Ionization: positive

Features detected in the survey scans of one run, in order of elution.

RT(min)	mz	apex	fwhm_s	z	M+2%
6.28	140.965	6.1e0	4	-	-
6.29	102.101	6.1e0	4	-	-
6.30	158.006	3.5e1	26	-	-
6.30	509.120	1.8e1	2	-	-
6.30	115.971	1.5e1	6	-	-
6.31	143.960	8.3e0	7	-	-
6.32	399.182	1.8e1	3	-	-
6.32	112.966	1.4e1	9	-	-
6.35	141.964	4.2e1	13	-	-
6.35	130.012	1.9e1	12	-	-
6.35	169.983	1.7e1	6	-	-
6.38	182.973	2.7e1	5	-	-
6.38	442.243	1.4e1	4	-	-
6.38	143.957	8.1e0	5	-	-
6.40	102.021	2.0e1	9	-	-
6.40	117.938	8.9e0	4	-	-
6.41	797.217	4.2e1	5	-	-
6.41	778.174	1.9e1	3	-	-
6.41	547.259	1.6e1	3	-	-
6.42	112.021	2.9e1	37	-	-
6.43	186.960	4.5e1	3	-	-
6.43	555.123	8.1e0	3	-	-
6.47	102.095	7.1e0	4	-	-
6.48	154.993	1.9e1	4	-	-
6.49	331.058	8.1e0	2	-	-
6.49	115.968	2.1e1	10	-	-
6.49	171.995	1.7e1	7	-	-
6.51	110.020	2.2e1	3	-	-
6.52	112.968	1.3e1	3	-	-
6.53	143.043	1.4e1	3	-	-
6.55	145.931	1.5e1	7	-	-
6.55	303.870	1.1e1	5	-	-
6.57	186.955	4.8e1	9	-	-
6.58	141.961	5.0e1	9	-	-
6.58	241.882	9.1e0	4	-	-
6.58	100.015	6.5e0	3	-	-
6.59	223.998	7.1e0	3	-	-
6.60	169.982	1.6e1	4	-	-
6.60	141.965	4.6e1	6	-	-
6.61	102.018	1.9e1	6	-	-
